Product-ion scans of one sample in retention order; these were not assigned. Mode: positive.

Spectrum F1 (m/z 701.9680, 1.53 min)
(372.8216, 101) / (405.8448, 80) / (416.1991, 111) / (504.8091, 74) / (582.0197, 65) /
(602.0121, 261) / (602.0574, 117) / (603.0510, 77) / (639.9945, 56) / (643.9567, 104) /
(644.0023, 999) / (644.0887, 82) / (645.0568, 104) / (658.0813, 100) / (670.9855, 51) /
(677.9878, 55) / (685.9501, 54)

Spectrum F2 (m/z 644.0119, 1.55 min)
(196.9670, 45) / (233.9263, 65) / (247.9698, 64) / (331.9515, 59) / (407.9820, 73) /
(413.9738, 59) / (456.9623, 65) / (503.8781, 42) / (517.9674, 47) / (538.0151, 52) /
(542.0033, 31) / (557.8730, 43) / (562.9998, 56) / (568.0203, 99) / (582.0137, 83) /
(583.0145, 52) / (602.0197, 745) / (602.9414, 79) / (604.0264, 42) / (619.9645, 93) /
(621.8341, 30) / (622.9745, 52) / (637.9604, 56) / (644.0032, 999)

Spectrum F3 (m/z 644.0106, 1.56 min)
(214.9107, 70) / (228.8991, 41) / (228.9673, 102) / (310.9327, 62) / (406.9143, 104) /
(426.8853, 56) / (454.0145, 91) / (455.0322, 52) / (455.9813, 65) / (475.0543, 49) /
(475.1230, 100) / (478.7842, 89) / (494.9335, 72) / (502.2377, 53) / (518.0014, 101) /
(540.0119, 72) / (579.9419, 63) / (582.0225, 226) / (599.9604, 55) / (601.9211, 63) /
(602.0169, 457) / (603.0150, 55) / (604.0361, 131) / (604.9635, 129) / (606.0291, 78) /
(639.9615, 86) / (642.0308, 47) / (644.0050, 999)

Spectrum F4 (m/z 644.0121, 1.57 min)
(247.9272, 116) / (280.9785, 226) / (288.9313, 106) / (337.8509, 159) / (371.9748, 125) /
(372.9806, 118) / (434.9668, 78) / (435.9767, 112) / (446.9316, 114) / (455.9663, 114) /
(463.0566, 129) / (498.6963, 54) / (516.8889, 101) / (518.0004, 181) / (519.9840, 138) /
(520.0203, 95) / (523.0023, 84) / (538.0140, 67) / (562.0251, 108) / (595.9615, 138) /
(602.0202, 909) / (603.0214, 93) / (603.0623, 256) / (604.0201, 99) / (623.4051, 93) /
(639.9003, 129) / (640.9825, 189) / (644.0145, 999)

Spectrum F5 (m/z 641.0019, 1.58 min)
(158.1191, 86) / (290.9355, 58) / (328.9871, 93) / (348.0084, 56) / (371.9875, 44) /
(441.7553, 86) / (455.9742, 87) / (487.0675, 71) / (490.9701, 46) / (518.9090, 85) /
(537.9960, 46) / (540.0336, 57) / (540.9956, 79) / (542.0196, 56) / (582.0308, 40) /
(583.2598, 44) / (601.9238, 60) / (602.0225, 999) / (603.0259, 335) / (603.9443, 51) /
(604.8476, 40) / (619.9739, 155) / (622.0508, 55) / (641.0034, 198)

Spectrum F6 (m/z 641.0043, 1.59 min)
(234.0936, 117) / (290.9842, 96) / (320.9948, 125) / (369.8965, 47) / (433.9857, 81) /
(518.0027, 97) / (518.0527, 88) / (520.1611, 67) / (537.1115, 56) / (538.0020, 77) /
(541.0712, 94) / (541.9279, 98) / (548.1215, 112) / (550.7751, 72) / (562.0209, 82) /
(581.0513, 47) / (581.9694, 84) / (582.0223, 112) / (601.9408, 98) / (602.0218, 999) /
(603.0217, 205) / (619.9722, 84) / (622.0344, 130) / (641.0105, 158)

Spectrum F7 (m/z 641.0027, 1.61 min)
(334.8447, 69) / (371.9650, 82) / (393.9718, 192) / (394.8068, 90) / (455.9832, 112) /
(509.9382, 65) / (510.7028, 46) / (539.9211, 70) / (540.0109, 79) / (547.5825, 76) /
(573.9517, 48) / (582.0305, 84) / (584.0020, 40) / (601.8998, 121) / (602.0211, 999) /
(603.0067, 224) / (603.0547, 71) / (604.0258, 41) / (622.0464, 51) / (631.0063, 66)

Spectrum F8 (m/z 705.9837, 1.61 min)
(220.9333, 116) / (246.3069, 183) / (320.9803, 159) / (393.9712, 98) / (399.8463, 173) /
(467.9429, 98) / (519.0057, 143) / (534.8892, 171) / (540.0286, 131) / (543.7140, 86) /
(559.9595, 100) / (582.0182, 72) / (601.2354, 110) / (601.9022, 126) / (601.9626, 124) /
(602.0309, 405) / (603.0042, 81) / (617.9495, 131) / (622.0297, 97) / (627.1308, 102) /
(644.0056, 909) / (645.0082, 262) / (660.9915, 102) / (678.0161, 148) / (685.9595, 395) /
(686.9897, 117) / (697.9950, 121) / (705.9774, 999)

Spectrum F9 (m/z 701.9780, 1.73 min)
(328.9476, 79) / (406.7730, 100) / (518.0223, 54) / (540.0106, 166) / (550.6407, 96) /
(582.0089, 116) / (601.9558, 196) / (602.0179, 356) / (606.4019, 86) / (623.0617, 105) /
(644.0167, 999) / (645.0212, 188) / (659.9901, 82) / (685.9576, 131)

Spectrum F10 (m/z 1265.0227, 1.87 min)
(359.8386, 103) / (379.3083, 88) / (565.7018, 131) / (598.8569, 58) / (602.8242, 88) /
(608.0945, 98) / (619.0698, 74) / (624.1455, 99) / (641.7519, 83) / (643.7623, 69) /
(643.9971, 951) / (644.0267, 999) / (644.9783, 139) / (645.0219, 225) / (646.0599, 79) /
(918.3442, 56) / (973.7733, 51) / (1009.5018, 137) / (1025.1711, 53) / (1068.6055, 112)

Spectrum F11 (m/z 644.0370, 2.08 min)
(187.9972, 157) / (294.0348, 194) / (310.0020, 230) / (339.9639, 159) / (384.7677, 173) /
(390.7588, 146) / (393.9265, 178) / (393.9933, 184) / (414.0130, 219) / (415.9903, 216) /
(436.1469, 146) / (498.8077, 186) / (517.9644, 146) / (529.1299, 205) / (538.0027, 173) /
(541.9747, 151) / (557.9080, 154) / (561.9735, 149) / (578.0933, 162) / (581.9780, 254) /
(582.9857, 176) / (602.0096, 999) / (602.0745, 213) / (603.0023, 359) / (638.9646, 232) /
(640.0228, 167) / (641.0336, 197) / (641.4867, 251)

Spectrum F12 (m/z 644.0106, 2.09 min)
(232.9246, 179) / (250.9765, 137) / (277.0532, 191) / (295.1235, 148) / (351.2105, 151) /
(414.8313, 144) / (455.9814, 170) / (460.9321, 167) / (491.7335, 130) / (521.2155, 120) /
(540.0162, 525) / (549.7347, 148) / (562.0073, 155) / (575.2847, 165) / (582.0504, 217) /
(602.0478, 999) / (603.0349, 155) / (603.0630, 188) / (604.0266, 125) / (619.9744, 170) /
(630.9979, 198) / (631.4661, 210) / (637.9734, 134) / (639.9534, 123) / (639.9965, 160) /
(640.9868, 163) / (641.0463, 193) / (641.5590, 304)

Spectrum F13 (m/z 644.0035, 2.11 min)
(124.9963, 270) / (183.9978, 270) / (200.9911, 291) / (241.0878, 319) / (246.9313, 229) /
(248.9938, 295) / (259.0043, 209) / (352.9271, 356) / (396.7998, 160) / (440.9711, 262) /
(454.9646, 213) / (502.0407, 237) / (536.2932, 143) / (540.0513, 205) / (558.0822, 201) /
(562.0803, 258) / (579.9584, 250) / (582.0067, 242) / (582.9126, 192) / (599.9742, 221) /
(601.9609, 242) / (602.0486, 999) / (602.1424, 491) / (602.9932, 139) / (603.1161, 229) /
(618.0291, 291) / (618.3021, 262) / (640.0229, 242)

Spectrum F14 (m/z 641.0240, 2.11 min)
(278.9922, 83) / (288.9977, 87) / (298.8978, 99) / (393.9851, 54) / (398.9462, 76) /
(426.7032, 49) / (457.0038, 94) / (517.9681, 46) / (517.9868, 69) / (519.9893, 105) /
(534.7552, 62) / (537.9784, 54) / (539.9760, 94) / (587.0574, 116) / (601.9483, 86) /
(602.0345, 999) / (602.1048, 188) / (603.0132, 137) / (603.0482, 136) / (603.1139, 77) /
(604.0743, 113) / (617.1200, 52) / (617.9758, 102) / (621.9327, 90) / (622.0696, 101) /
(639.2698, 61)

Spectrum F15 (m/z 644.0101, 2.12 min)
(131.9561, 76) / (263.0167, 111) / (310.9947, 60) / (388.9092, 56) / (415.9836, 67) /
(479.9957, 82) / (481.9967, 124) / (488.7459, 102) / (499.9937, 88) / (510.6549, 68) /
(518.0004, 147) / (519.0210, 45) / (520.0079, 82) / (525.1476, 61) / (537.9916, 49) /
(540.0048, 76) / (582.0022, 93) / (584.0041, 109) / (601.8983, 94) / (601.9551, 30) /
(602.0189, 524) / (603.0164, 95) / (604.0220, 64) / (619.9629, 46) / (621.9596, 147) /
(637.9417, 51) / (639.9866, 69) / (644.0161, 999)

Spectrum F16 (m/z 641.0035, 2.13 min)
(300.9761, 90) / (420.8600, 78) / (426.8780, 61) / (445.8875, 57) / (448.7371, 48) /
(460.9268, 51) / (478.9827, 120) / (482.7710, 78) / (502.9987, 60) / (518.0129, 80) /
(535.4246, 50) / (540.0145, 110) / (566.0872, 48) / (582.0225, 151) / (601.9467, 71) /
(602.0258, 999) / (603.0111, 65) / (603.0477, 82) / (604.0266, 100) / (637.9647, 48)

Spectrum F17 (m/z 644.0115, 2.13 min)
(131.9548, 164) / (141.0056, 129) / (223.0711, 120) / (226.0340, 128) / (227.9297, 117) /
(335.0284, 115) / (341.1756, 90) / (352.8187, 102) / (393.9635, 76) / (394.9781, 88) /
(448.7482, 169) / (460.8081, 74) / (463.0026, 117) / (463.5591, 85) / (473.9229, 102) /
(498.0082, 159) / (519.0037, 88) / (562.0005, 185) / (582.0131, 88) / (599.9565, 74) /
(600.0158, 111) / (602.0202, 679) / (602.1426, 82) / (603.0270, 164) / (622.0204, 138) /
(637.9800, 76) / (639.9792, 74) / (644.0107, 999)

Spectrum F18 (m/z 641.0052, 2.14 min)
(125.9977, 144) / (191.9603, 95) / (296.0677, 147) / (354.8844, 82) / (359.1305, 89) /
(359.1880, 105) / (394.9519, 77) / (395.9764, 69) / (454.0211, 132) / (477.9818, 81) /
(512.6782, 69) / (516.7245, 74) / (517.9989, 58) / (531.1406, 82) / (538.0184, 50) /
(538.1864, 70) / (541.8067, 78) / (562.0239, 52) / (570.4284, 60) / (582.0159, 144) /
(583.0452, 112) / (602.0193, 999) / (603.0196, 69) / (604.0502, 61) / (620.0615, 99) /
(622.0522, 54) / (633.4954, 97) / (640.9973, 287)

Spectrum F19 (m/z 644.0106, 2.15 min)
(212.9164, 141) / (230.0886, 122) / (290.9009, 125) / (290.9356, 85) / (333.3893, 141) /
(354.9431, 88) / (371.9800, 64) / (383.9726, 81) / (417.1151, 67) / (424.7923, 73) /
(432.7936, 81) / (439.9721, 101) / (496.0139, 63) / (519.0071, 78) / (540.1584, 89) /
(540.9976, 113) / (542.0093, 76) / (542.5513, 66) / (562.0148, 95) / (582.0126, 319) /
(598.9357, 88) / (601.0029, 95) / (601.9677, 103) / (602.0245, 999) / (617.9946, 75) /
(619.9695, 78) / (639.9993, 113) / (644.0068, 816)

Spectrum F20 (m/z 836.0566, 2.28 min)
(125.9998, 69) / (215.0254, 999) / (216.0428, 204) / (217.0240, 150) / (281.0717, 69) /
(333.8170, 46) / (363.7833, 42) / (432.8363, 68) / (455.4311, 113) / (472.0836, 48) /
(513.0176, 56) / (640.6978, 79) / (643.9930, 67) / (644.9987, 47) / (699.6749, 48) /
(705.9616, 65) / (711.9229, 47) / (824.2546, 68)

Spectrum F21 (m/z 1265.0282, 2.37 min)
(514.2122, 79) / (532.8540, 42) / (554.7878, 73) / (580.9686, 87) / (586.7272, 69) /
(632.0470, 71) / (643.1781, 108) / (643.8341, 75) / (643.9116, 76) / (644.0096, 999) /
(645.0292, 41) / (646.0291, 132) / (646.0788, 95) / (661.9998, 99) / (662.9670, 55) /
(859.3304, 62) / (894.6758, 127) / (986.8343, 82) / (995.8094, 86) / (1089.8605, 56) /
(1190.0802, 69)

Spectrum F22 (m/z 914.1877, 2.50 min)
(222.9459, 93) / (237.0823, 117) / (270.9207, 75) / (284.9433, 72) / (291.1557, 692) /
(291.9926, 86) / (292.1467, 83) / (293.1707, 999) / (294.1789, 158) / (294.2410, 93) /
(331.1994, 113) / (402.3773, 117) / (514.8292, 71) / (543.3049, 137) / (571.1569, 68) /
(573.9647, 126) / (581.7770, 67) / (586.7455, 82) / (591.0356, 70) / (640.6127, 72) /
(644.0029, 405) / (645.0197, 90) / (705.9691, 80) / (760.5931, 79) / (766.9279, 129) /
(784.8860, 71) / (797.9997, 66) / (846.0309, 66)

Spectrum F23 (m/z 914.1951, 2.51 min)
(291.1560, 386) / (292.1575, 44) / (293.1706, 999) / (294.1769, 343) / (295.0414, 108) /
(331.0473, 123) / (550.8427, 61) / (577.2358, 50) / (582.5424, 55) / (588.7427, 61) /
(622.0189, 47) / (622.9865, 57) / (640.9347, 50) / (643.9684, 180) / (644.0096, 750) /
(645.0399, 279) / (681.1326, 52) / (687.9849, 50) / (713.9774, 91) / (812.0537, 93) /
(825.4573, 71) / (853.0705, 53) / (912.2340, 51)

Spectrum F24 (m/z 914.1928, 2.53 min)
(164.9171, 101) / (201.1064, 66) / (210.8898, 52) / (291.1549, 460) / (291.6943, 60) /
(292.1550, 149) / (293.1722, 999) / (293.9861, 57) / (294.1737, 220) / (295.1926, 68) /
(312.8150, 43) / (383.9347, 76) / (427.2618, 45) / (451.0256, 70) / (529.5381, 94) /
(553.4769, 56) / (576.0424, 61) / (586.8944, 67) / (608.8764, 64) / (644.0190, 341) /
(645.0121, 160) / (669.8013, 82) / (771.1773, 101) / (798.9097, 56) / (891.2219, 81)

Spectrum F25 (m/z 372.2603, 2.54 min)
(150.9783, 470) / (158.1167, 470) / (166.9862, 419) / (171.9487, 374) / (199.1111, 586) /
(219.1125, 548) / (229.9223, 999) / (242.7892, 580) / (269.9626, 335) / (270.9768, 619) /
(288.9803, 632) / (289.9816, 509) / (306.8903, 168) / (327.1960, 516) / (335.0462, 271) /
(343.1045, 464)

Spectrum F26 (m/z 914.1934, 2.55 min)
(204.8830, 53) / (217.9789, 57) / (289.1582, 57) / (291.1218, 52) / (291.1611, 186) /
(292.1608, 122) / (293.1732, 999) / (294.1761, 170) / (323.0527, 122) / (389.0293, 65) /
(391.0397, 78) / (439.9622, 55) / (462.5502, 47) / (544.0614, 42) / (595.1195, 73) /
(616.8196, 51) / (618.8188, 46) / (644.0142, 360) / (651.8821, 62) / (668.8613, 41) /
(683.0281, 56) / (724.9997, 51) / (726.6590, 42) / (803.0526, 56) / (810.0842, 42) /
(840.1158, 55) / (896.0404, 65)

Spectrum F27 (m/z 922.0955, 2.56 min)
(178.1319, 87) / (301.0735, 999) / (302.0733, 188) / (302.0982, 134) / (303.0646, 108) /
(323.0535, 54) / (324.1716, 58) / (341.0256, 56) / (417.0052, 53) / (438.8785, 84) /
(500.0109, 100) / (506.1334, 74) / (522.8479, 55) / (529.9200, 81) / (532.1393, 93) /
(605.0648, 58) / (622.0483, 58) / (637.2110, 62) / (644.0217, 52) / (645.0002, 63) /
(664.6417, 111) / (672.8986, 62) / (672.9493, 63) / (695.9615, 58) / (739.6837, 74) /
(746.7808, 89) / (756.8437, 70) / (810.1505, 65)

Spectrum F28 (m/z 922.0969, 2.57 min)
(222.9672, 87) / (226.0209, 49) / (301.0392, 79) / (301.0736, 999) / (301.1362, 80) /
(302.0815, 329) / (303.0668, 233) / (304.0845, 93) / (304.9304, 71) / (323.0481, 49) /
(334.9833, 57) / (365.1092, 70) / (414.7029, 75) / (452.3733, 45) / (497.5441, 78) /
(533.8876, 63) / (602.0158, 55) / (658.9526, 54) / (677.9705, 46) / (684.0730, 40) /
(701.3704, 64) / (706.0065, 61) / (707.9193, 53) / (714.0304, 55) / (750.2873, 53) /
(805.7743, 44)

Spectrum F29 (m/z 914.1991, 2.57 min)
(194.8606, 99) / (226.9580, 58) / (279.0880, 47) / (291.1556, 205) / (293.1715, 999) /
(294.1787, 114) / (296.1996, 50) / (301.0717, 66) / (302.9656, 62) / (329.0636, 67) /
(432.8553, 67) / (500.9605, 58) / (518.9108, 61) / (545.8805, 76) / (551.9587, 67) /
(602.0742, 43) / (619.5207, 52) / (622.0235, 171) / (644.0098, 96) / (645.0066, 52) /
(664.8238, 52) / (667.2429, 57) / (713.9379, 74) / (723.0135, 67) / (732.8846, 51) /
(757.5099, 55) / (877.8781, 59)

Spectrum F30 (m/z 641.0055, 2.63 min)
(151.0154, 112) / (218.1509, 59) / (300.9844, 108) / (320.9857, 88) / (351.9440, 58) /
(371.1472, 91) / (402.8887, 134) / (437.9675, 103) / (455.9361, 59) / (459.9713, 77) /
(478.1043, 87) / (528.6421, 47) / (540.0103, 145) / (541.9991, 62) / (550.0424, 73) /
(582.0365, 70) / (598.0515, 70) / (601.9109, 124) / (602.0226, 999) / (602.1243, 88) /
(603.0242, 369) / (604.0409, 135) / (616.1441, 66) / (619.9423, 92) / (620.9749, 48) /
(622.0375, 72) / (623.0869, 75) / (640.9985, 58)

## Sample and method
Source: Trachymyrmex septentrionalis fungus garden (with Leucoagaricus fungus)
MS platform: maXis
Sample: setting: Georgia (colony collection site); material: fungus garden; method: UPLC C18 reversed phase, maXis Q-TOF, ESI positive; latitude and longitude as deposited: 33.08 N, 81.77 W; health: healthy; extract: dichloromethane-methanol 2:1
Data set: Fungus-growing T. septentrionalis Gardens Extracts LC-MS/MS
Keywords: Trachymyrmex septentrionalis
